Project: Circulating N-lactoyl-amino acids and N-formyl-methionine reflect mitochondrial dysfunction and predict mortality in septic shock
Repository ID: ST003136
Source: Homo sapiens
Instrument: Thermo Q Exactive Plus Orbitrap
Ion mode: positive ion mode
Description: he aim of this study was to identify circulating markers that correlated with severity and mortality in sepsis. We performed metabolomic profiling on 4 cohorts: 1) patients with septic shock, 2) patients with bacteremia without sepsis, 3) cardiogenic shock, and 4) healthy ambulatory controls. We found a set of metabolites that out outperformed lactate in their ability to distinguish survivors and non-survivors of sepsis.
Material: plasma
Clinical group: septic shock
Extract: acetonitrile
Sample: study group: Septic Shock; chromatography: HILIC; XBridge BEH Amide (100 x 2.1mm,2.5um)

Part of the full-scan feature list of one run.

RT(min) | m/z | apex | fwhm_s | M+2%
1.50 | 89.841 | 1.8e6 | 6 | -
1.50 | 820.584 | 1.6e6 | 6 | -
1.50 | 822.635 | 1.5e6 | 7 | -
1.50 | 90.176 | 1.4e6 | 6 | -
1.50 | 87.398 | 1.3e6 | 5 | -
1.52 | 84.395 | 5.1e6 | 3 | -
1.52 | 87.174 | 2.4e6 | 7 | -
1.52 | 86.949 | 1.7e6 | 5 | -
1.52 | 742.574 | 1.7e6 | 7 | -
1.54 | 172.072 | 3.4e8 | 7 | 1
1.54 | 758.570 | 2.7e8 | 8 | -
1.54 | 786.600 | 5.5e7 | 9 | 18
1.54 | 152.071 | 2.8e7 | 7 | -
1.54 | 128.045 | 1.4e7 | 7 | -
1.54 | 756.554 | 1.0e7 | 7 | -
1.54 | 772.584 | 3.8e6 | 8 | -
1.54 | 173.069 | 3.6e6 | 7 | -
1.54 | 764.522 | 2.2e6 | 7 | -
1.54 | 768.553 | 2.1e6 | 8 | -
1.56 | 760.584 | 1.6e8 | 9 | 11
1.56 | 84.284 | 1.6e7 | 7 | -
1.56 | 732.553 | 9.6e6 | 7 | -
1.56 | 744.553 | 2.6e6 | 8 | -
1.56 | 744.589 | 2.0e6 | 8 | -
1.56 | 730.538 | 2.0e6 | 7 | -
1.56 | 740.522 | 1.7e6 | 8 | -
1.56 | 774.599 | 1.6e6 | 9 | -
1.58 | 84.508 | 8.2e6 | 6 | -
1.58 | 84.619 | 3.5e6 | 7 | -
1.58 | 746.568 | 2.6e6 | 9 | 14
1.58 | 746.605 | 2.2e6 | 9 | 10
1.58 | 114.091 | 1.5e6 | 3 | -
1.60 | 195.088 | 9.5e6 | 5 | -
1.60 | 734.568 | 3.6e6 | 8 | 10
1.60 | 184.073 | 2.6e6 | 14 | -
1.60 | 716.523 | 1.7e6 | 6 | -
1.60 | 332.331 | 1.6e6 | 3 | -
1.60 | 298.347 | 1.5e6 | 3 | -
1.62 | 188.067 | 4.7e7 | 6 | -
1.62 | 703.574 | 2.3e7 | 6 | 10
1.62 | 701.559 | 1.8e7 | 5 | -
1.62 | 403.361 | 1.7e7 | 3 | 4
1.62 | 675.543 | 6.8e6 | 5 | 9
1.62 | 729.590 | 6.5e6 | 6 | 28
1.62 | 400.342 | 4.5e6 | 5 | -
1.62 | 811.666 | 3.2e6 | 6 | -
1.62 | 424.342 | 3.1e6 | 3 | -
1.62 | 689.559 | 2.4e6 | 3 | 11
1.62 | 785.650 | 1.8e6 | 6 | -
1.62 | 675.271 | 1.8e6 | 5 | 10
1.62 | 389.162 | 1.5e6 | 5 | 24
1.62 | 591.318 | 1.5e6 | 5 | -
1.62 | 758.626 | 1.4e6 | 9 | -
1.62 | 757.621 | 1.4e6 | 6 | -
1.62 | 398.326 | 1.2e6 | 3 | -
1.64 | 381.367 | 2.1e7 | 5 | 3
1.64 | 500.304 | 2.7e6 | 5 | -
1.64 | 517.330 | 2.3e6 | 6 | -
1.64 | 464.283 | 1.6e6 | 6 | -
1.66 | 370.295 | 2.6e6 | 6 | -
1.66 | 128.045 | 1.9e6 | 7 | -
1.68 | 524.371 | 1.6e7 | 5 | 6
1.68 | 583.255 | 4.1e6 | 6 | -
1.68 | 299.139 | 3.9e6 | 6 | -
1.68 | 568.339 | 2.0e6 | 6 | -
1.70 | 522.355 | 1.6e7 | 5 | -
1.70 | 544.339 | 5.2e6 | 5 | -
1.70 | 344.279 | 3.6e6 | 5 | -
1.70 | 368.279 | 1.9e6 | 5 | -
1.70 | 510.355 | 1.3e6 | 5 | -
1.72 | 496.340 | 7.0e7 | 5 | 5
1.72 | 520.340 | 1.1e7 | 6 | -
1.72 | 526.292 | 2.8e6 | 5 | -
1.74 | 342.264 | 3.3e6 | 6 | -
1.74 | 502.293 | 3.2e6 | 6 | -
1.74 | 480.309 | 2.4e6 | 5 | -
1.74 | 482.324 | 1.5e6 | 6 | -
1.74 | 494.324 | 1.5e6 | 5 | -
1.74 | 137.071 | 1.3e6 | 34 | -
1.76 | 478.293 | 2.2e6 | 6 | -
1.76 | 158.118 | 2.1e6 | 13 | -
1.81 | 181.072 | 2.0e6 | 12 | -
1.83 | 100.076 | 4.2e6 | 10 | -
1.85 | 381.367 | 4.9e6 | 8 | -
1.90 | 245.070 | 2.3e7 | 12 | 4
1.92 | 207.059 | 1.1e7 | 17 | 5
1.96 | 123.055 | 1.8e6 | 12 | -
1.96 | 175.087 | 1.6e6 | 17 | -
2.04 | 143.082 | 1.3e6 | 13 | -
2.06 | 185.129 | 3.6e7 | 13 | -
2.06 | 126.091 | 2.7e6 | 12 | -
2.08 | 243.182 | 1.5e6 | 13 | -
2.10 | 243.055 | 2.2e6 | 40 | 5
2.20 | 153.066 | 1.0e7 | 7 | 1
2.24 | 524.371 | 2.7e6 | 29 | -
2.24 | 428.069 | 1.5e6 | 22 | 8
2.24 | 328.248 | 1.5e6 | 31 | -
2.34 | 496.340 | 1.5e7 | 26 | 5
2.36 | 316.248 | 5.8e6 | 32 | 2
2.36 | 314.233 | 4.2e6 | 28 | -
2.36 | 518.322 | 1.8e6 | 11 | -
2.61 | 121.072 | 4.1e6 | 10 | -
2.61 | 450.321 | 2.3e6 | 37 | -
2.61 | 432.311 | 1.3e6 | 37 | -
2.64 | 172.040 | 1.3e6 | 9 | 5
2.82 | 291.236 | 1.5e7 | 21 | 2
2.82 | 288.217 | 5.6e6 | 21 | 1
2.82 | 310.201 | 3.4e6 | 24 | 2
2.99 | 583.255 | 1.3e6 | 27 | -
3.11 | 159.028 | 7.1e6 | 6 | -
3.11 | 305.197 | 1.7e6 | 9 | -
3.11 | 175.002 | 1.4e6 | 6 | 8
3.13 | 166.123 | 2.1e7 | 6 | -
3.13 | 148.112 | 1.6e7 | 6 | -
3.15 | 137.046 | 3.7e7 | 7 | -
3.15 | 286.201 | 9.9e6 | 13 | 2
3.17 | 247.144 | 4.7e7 | 11 | 1
3.17 | 188.071 | 5.9e6 | 11 | -
3.19 | 250.105 | 8.1e6 | 6 | -
3.19 | 113.035 | 2.4e6 | 7 | -
3.19 | 134.096 | 1.6e6 | 6 | -
3.19 | 360.203 | 1.6e6 | 6 | -
3.21 | 136.048 | 4.6e6 | 9 | 7
3.21 | 332.243 | 1.6e6 | 12 | -
3.23 | 114.062 | 5.8e6 | 11 | -
3.23 | 114.060 | 2.6e6 | 11 | -
3.23 | 249.107 | 1.9e6 | 8 | 42
3.25 | 114.079 | 1.5e6 | 6 | -
3.25 | 114.025 | 1.5e6 | 11 | -
3.27 | 227.125 | 1.5e8 | 9 | -
3.27 | 115.069 | 4.9e7 | 8 | -
3.27 | 115.063 | 1.2e7 | 8 | -
3.27 | 228.122 | 3.5e6 | 8 | -
3.27 | 100.076 | 3.3e6 | 11 | -
3.27 | 339.141 | 2.0e6 | 9 | -
3.27 | 118.086 | 1.4e6 | 19 | -
3.29 | 114.066 | 1.1e9 | 8 | -
3.33 | 114.063 | 1.9e7 | 6 | -
3.33 | 115.063 | 9.4e6 | 6 | -
3.33 | 114.062 | 8.7e6 | 11 | -
3.35 | 166.072 | 3.9e6 | 7 | -
3.45 | 260.186 | 8.6e6 | 10 | 1
3.45 | 247.092 | 1.6e6 | 10 | -
3.45 | 100.112 | 1.5e6 | 5 | -
3.45 | 115.050 | 1.3e6 | 10 | -
3.47 | 116.107 | 1.7e6 | 6 | -
3.47 | 271.092 | 1.5e6 | 9 | -
3.56 | 181.053 | 4.7e6 | 9 | 4
3.66 | 267.170 | 3.7e6 | 5 | -
3.66 | 338.050 | 3.3e6 | 21 | -
3.66 | 336.053 | 1.7e6 | 21 | -
3.68 | 243.134 | 5.9e6 | 6 | 1
3.68 | 226.093 | 4.8e6 | 9 | -
3.68 | 152.057 | 1.6e6 | 9 | -
3.70 | 265.118 | 8.3e7 | 6 | 1
3.70 | 130.050 | 9.2e6 | 6 | -
3.70 | 280.154 | 4.4e6 | 9 | 1
3.70 | 248.092 | 2.0e6 | 6 | -
3.70 | 84.044 | 1.9e6 | 6 | -
3.70 | 444.056 | 1.7e6 | 21 | -
3.70 | 129.066 | 1.3e6 | 6 | -
3.72 | 713.067 | 6.0e6 | 22 | 79
3.72 | 711.070 | 5.2e6 | 22 | -
3.72 | 304.212 | 3.5e6 | 7 | 2
3.72 | 340.047 | 2.7e6 | 21 | -
3.72 | 717.061 | 2.6e6 | 22 | 43
3.72 | 709.073 | 2.6e6 | 22 | -
3.72 | 240.102 | 2.3e6 | 8 | -
3.72 | 446.053 | 2.1e6 | 21 | -
3.72 | 74.096 | 1.3e6 | 28 | -
3.72 | 448.050 | 1.3e6 | 16 | -
3.74 | 313.085 | 4.1e6 | 6 | 4
3.76 | 113.060 | 1.8e6 | 5 | -
3.76 | 170.118 | 1.3e6 | 6 | -
3.78 | 130.061 | 2.7e6 | 7 | 4
3.78 | 466.316 | 1.8e6 | 6 | 4
3.80 | 255.227 | 4.7e7 | 7 | 1
3.80 | 246.170 | 1.6e7 | 11 | 1
3.80 | 121.028 | 1.8e6 | 5 | -
3.84 | 146.027 | 8.1e6 | 5 | 5
3.88 | 257.226 | 2.2e6 | 5 | -
3.88 | 568.193 | 1.8e6 | 5 | -
3.88 | 392.160 | 1.3e6 | 5 | -
3.90 | 146.027 | 4.5e6 | 5 | -
3.90 | 585.219 | 2.2e6 | 5 | 7
3.90 | 122.081 | 1.8e6 | 9 | 2
3.90 | 590.174 | 1.4e6 | 5 | -
4.01 | 118.123 | 6.1e6 | 5 | -
4.03 | 86.096 | 1.0e7 | 5 | -
4.07 | 205.097 | 1.1e8 | 6 | -
4.07 | 188.071 | 7.2e7 | 6 | 1
4.07 | 227.079 | 1.7e7 | 7 | -
4.07 | 243.053 | 9.7e6 | 7 | 6
4.07 | 249.061 | 4.2e6 | 7 | -
4.07 | 159.092 | 3.0e6 | 7 | -
4.07 | 409.187 | 2.7e6 | 5 | -
4.07 | 146.060 | 2.5e6 | 8 | -
4.07 | 132.081 | 1.2e6 | 6 | -
4.09 | 175.071 | 8.4e6 | 7 | 1
4.09 | 144.081 | 1.4e6 | 8 | -
4.11 | 259.050 | 2.7e7 | 6 | 4
4.11 | 281.031 | 1.5e6 | 5 | -
4.11 | 136.076 | 1.2e6 | 3 | -
4.13 | 166.086 | 4.4e8 | 7 | -
4.13 | 120.081 | 1.9e8 | 7 | -
4.13 | 209.092 | 2.7e7 | 7 | -
4.13 | 121.084 | 1.7e7 | 7 | -
4.13 | 103.054 | 1.4e7 | 7 | -
4.13 | 231.074 | 1.1e7 | 7 | -
4.13 | 595.349 | 1.1e7 | 6 | 7
4.13 | 192.065 | 5.3e6 | 7 | -
4.13 | 149.060 | 4.4e6 | 5 | -
4.13 | 118.065 | 4.3e6 | 7 | 7
4.13 | 192.105 | 4.0e6 | 6 | 3
4.13 | 131.049 | 3.5e6 | 7 | -
4.13 | 175.079 | 2.7e6 | 6 | -
4.13 | 210.050 | 2.1e6 | 9 | -
4.13 | 167.084 | 1.8e6 | 7 | 10
4.15 | 235.173 | 4.8e7 | 7 | 1
4.15 | 593.333 | 2.7e6 | 7 | -
4.15 | 107.049 | 2.1e6 | 7 | -
4.15 | 253.056 | 1.7e6 | 7 | -
4.15 | 247.048 | 1.5e6 | 7 | 8
4.19 | 232.154 | 5.5e7 | 7 | 1
4.19 | 591.317 | 1.4e6 | 6 | -
4.21 | 118.086 | 2.0e6 | 49 | -
4.23 | 132.102 | 2.9e8 | 3 | 1
4.23 | 402.233 | 1.3e6 | 5 | -
4.25 | 86.096 | 9.8e7 | 3 | -
4.25 | 133.105 | 2.1e7 | 7 | 1
4.25 | 799.843 | 2.9e6 | 15 | -
4.26 | 942.940 | 2.0e6 | 7 | 7
4.26 | 132.098 | 1.6e6 | 7 | 5
4.28 | 86.096 | 8.8e7 | 7 | -
4.28 | 908.956 | 2.6e7 | 7 | 5
4.28 | 94.065 | 2.6e6 | 9 | -
4.28 | 100.993 | 1.4e6 | 5 | -
4.30 | 794.888 | 2.1e7 | 7 | 4
4.30 | 777.861 | 8.1e6 | 7 | 4
4.30 | 212.103 | 1.8e6 | 6 | -
4.34 | 481.132 | 9.0e6 | 8 | 7
4.34 | 191.114 | 1.4e6 | 7 | -
4.36 | 133.061 | 6.2e6 | 7 | -
4.36 | 241.070 | 5.9e6 | 7 | -
4.36 | 276.181 | 3.5e6 | 6 | 1
4.36 | 503.114 | 1.8e6 | 7 | 8
4.38 | 202.119 | 3.9e6 | 10 | -
4.38 | 246.108 | 3.8e6 | 6 | -
4.38 | 220.118 | 1.5e6 | 5 | -
4.38 | 242.100 | 1.4e6 | 5 | -
4.42 | 86.096 | 1.0e8 | 4 | -
4.44 | 132.102 | 2.1e8 | 7 | -
4.44 | 104.107 | 5.8e6 | 5 | -
4.44 | 176.066 | 1.3e6 | 6 | -
4.46 | 86.096 | 1.0e8 | 5 | -
4.46 | 130.086 | 6.0e7 | 6 | 1
4.46 | 148.097 | 2.3e6 | 6 | -
4.46 | 348.103 | 2.2e6 | 7 | -
4.52 | 244.079 | 6.9e6 | 8 | 1
4.52 | 139.050 | 3.7e6 | 6 | -
4.52 | 86.060 | 1.9e6 | 5 | -
4.52 | 260.053 | 1.3e6 | 7 | 7
4.54 | 104.107 | 2.0e8 | 10 | -
4.54 | 158.118 | 1.7e6 | 7 | -
4.54 | 194.022 | 1.3e6 | 6 | -
4.56 | 150.058 | 4.5e7 | 7 | -
4.56 | 218.139 | 3.5e7 | 7 | 1
4.56 | 221.158 | 2.4e7 | 7 | 1
4.56 | 133.032 | 1.2e7 | 7 | 5
4.60 | 503.114 | 9.0e6 | 8 | 6
4.60 | 374.035 | 4.0e6 | 7 | 7
4.60 | 418.025 | 1.5e6 | 10 | 12
4.60 | 519.088 | 1.4e6 | 6 | 11
4.62 | 481.132 | 9.1e7 | 6 | 8
4.62 | 241.070 | 9.1e7 | 6 | -
4.62 | 242.068 | 7.5e6 | 6 | -
4.62 | 86.096 | 6.2e6 | 7 | -
4.62 | 396.043 | 1.3e6 | 6 | 10
4.64 | 221.186 | 1.5e7 | 6 | -
4.64 | 273.121 | 1.4e6 | 6 | -
4.64 | 598.211 | 1.3e6 | 5 | -
4.66 | 118.086 | 4.5e8 | 8 | -
4.66 | 235.165 | 5.1e7 | 5 | 1
4.66 | 257.147 | 3.5e7 | 6 | 1
4.66 | 119.090 | 2.5e7 | 8 | -
4.66 | 140.068 | 1.2e7 | 7 | -
4.66 | 156.042 | 1.4e6 | 7 | -
4.70 | 86.097 | 2.6e6 | 10 | -
4.72 | 144.102 | 8.2e6 | 7 | -
4.72 | 156.077 | 6.7e6 | 14 | -
4.74 | 178.086 | 1.6e6 | 6 | -
4.74 | 162.112 | 1.3e6 | 7 | -
4.78 | 104.107 | 1.7e8 | 6 | -
4.78 | 182.081 | 1.1e8 | 6 | 1
4.78 | 165.055 | 2.0e7 | 6 | -
4.78 | 136.076 | 1.8e7 | 6 | -
4.78 | 123.044 | 5.8e6 | 6 | -
4.78 | 411.049 | 3.7e6 | 6 | 2
4.78 | 119.049 | 3.2e6 | 6 | -
4.78 | 147.044 | 2.8e6 | 6 | -
4.78 | 132.102 | 2.5e6 | 11 | -
4.78 | 91.054 | 1.8e6 | 6 | -
4.80 | 180.049 | 2.7e6 | 5 | -
4.80 | 72.081 | 1.6e6 | 5 | -
4.80 | 391.101 | 1.6e6 | 5 | -
4.82 | 138.055 | 1.2e7 | 6 | -
4.82 | 372.066 | 1.8e6 | 5 | -
4.84 | 509.177 | 1.1e7 | 6 | 6
4.84 | 148.097 | 5.8e6 | 4 | -
4.84 | 122.081 | 1.6e6 | 12 | -
4.84 | 174.087 | 1.5e6 | 5 | -
4.86 | 72.081 | 5.8e7 | 4 | -
4.86 | 445.182 | 3.2e7 | 6 | 4
4.86 | 350.085 | 3.1e7 | 6 | 2
4.86 | 366.058 | 1.2e7 | 7 | 5
4.86 | 386.156 | 1.2e7 | 5 | 2
4.86 | 345.129 | 1.1e7 | 7 | 2
4.86 | 152.071 | 8.7e6 | 7 | -
4.86 | 475.192 | 5.4e6 | 5 | -
4.86 | 328.103 | 4.6e6 | 7 | 2
4.86 | 110.060 | 1.8e6 | 6 | -
4.88 | 118.086 | 2.9e8 | 7 | -
4.88 | 119.090 | 1.7e7 | 7 | -
4.88 | 73.084 | 3.0e6 | 7 | -
4.88 | 130.086 | 2.5e6 | 6 | -
4.88 | 485.163 | 1.9e6 | 6 | -
4.90 | 160.097 | 1.2e7 | 6 | -
4.90 | 158.067 | 2.7e6 | 11 | -
4.90 | 262.165 | 1.8e6 | 6 | -
4.90 | 243.101 | 1.8e6 | 6 | -
4.92 | 126.022 | 3.2e7 | 6 | 5
4.92 | 259.086 | 7.2e6 | 7 | 4
4.92 | 86.096 | 4.7e6 | 6 | -
4.94 | 316.137 | 1.9e6 | 7 | -
4.94 | 294.155 | 1.4e6 | 7 | -
4.94 | 171.076 | 1.2e6 | 5 | -
4.96 | 104.071 | 2.0e7 | 6 | -
4.98 | 204.123 | 5.7e8 | 7 | 1
4.98 | 207.142 | 8.1e7 | 7 | 1
4.98 | 407.239 | 5.5e6 | 5 | -
4.98 | 85.028 | 5.2e6 | 5 | -
4.98 | 205.121 | 1.6e6 | 7 | -
4.98 | 410.257 | 1.6e6 | 5 | -
5.00 | 146.081 | 2.7e6 | 8 | -
5.00 | 130.086 | 2.4e6 | 5 | -
5.00 | 432.270 | 2.1e6 | 5 | -
5.01 | 229.155 | 8.6e7 | 6 | 1
5.01 | 226.105 | 6.4e6 | 8 | -
5.01 | 70.065 | 5.6e6 | 4 | -
5.01 | 138.053 | 4.4e6 | 3 | -
5.01 | 180.049 | 3.3e6 | 10 | -
5.01 | 219.027 | 2.7e6 | 17 | 7
5.01 | 169.986 | 1.9e6 | 9 | -
5.01 | 184.058 | 1.7e6 | 5 | -
5.01 | 160.034 | 1.3e6 | 5 | -
5.03 | 116.067 | 2.8e6 | 9 | -
5.03 | 137.071 | 2.3e6 | 8 | -
5.03 | 251.136 | 1.9e6 | 6 | -
5.03 | 116.076 | 1.5e6 | 9 | -
5.05 | 148.004 | 3.5e6 | 7 | -
5.07 | 116.071 | 6.8e8 | 8 | -
5.07 | 203.053 | 1.4e8 | 15 | 1
5.07 | 209.073 | 7.2e7 | 15 | -
5.07 | 117.074 | 4.0e7 | 8 | -
5.07 | 173.092 | 8.1e6 | 6 | -
5.07 | 244.079 | 7.2e6 | 15 | 1
5.07 | 241.155 | 5.7e6 | 6 | -
5.07 | 205.068 | 5.0e6 | 7 | 3
5.07 | 126.022 | 4.8e6 | 6 | -
5.07 | 250.099 | 3.3e6 | 15 | -
5.07 | 383.116 | 2.3e6 | 14 | -
5.07 | 389.136 | 2.2e6 | 15 | -
5.07 | 158.067 | 1.9e6 | 8 | -
5.07 | 122.081 | 1.7e6 | 5 | -
5.07 | 71.069 | 1.2e6 | 7 | -
5.09 | 186.112 | 9.3e6 | 13 | -
5.09 | 182.081 | 5.2e6 | 13 | -
5.09 | 208.069 | 4.6e6 | 15 | -
5.09 | 182.048 | 2.1e6 | 9 | 7
5.13 | 164.074 | 1.1e7 | 5 | 4
5.13 | 282.120 | 8.7e6 | 6 | -
5.13 | 157.061 | 5.7e6 | 5 | -
5.13 | 141.066 | 4.2e6 | 5 | -
5.13 | 198.088 | 1.2e6 | 6 | -
5.15 | 248.149 | 1.7e7 | 6 | -
5.15 | 147.047 | 1.3e7 | 6 | 4
5.15 | 316.107 | 2.1e6 | 5 | -
5.15 | 156.077 | 1.8e6 | 16 | -
5.15 | 368.127 | 1.5e6 | 5 | -
5.17 | 198.097 | 1.1e7 | 9 | 1
5.17 | 204.118 | 5.5e6 | 9 | -
5.17 | 188.128 | 5.0e6 | 8 | -
5.17 | 312.111 | 4.4e6 | 6 | 3
5.17 | 318.131 | 2.3e6 | 6 | -
5.17 | 161.092 | 1.7e6 | 5 | -
5.17 | 145.050 | 1.5e6 | 9 | -
5.17 | 241.070 | 1.4e6 | 12 | -
5.19 | 414.054 | 1.4e7 | 5 | 8
5.19 | 247.092 | 9.5e6 | 5 | 3
5.19 | 180.087 | 5.5e6 | 9 | -
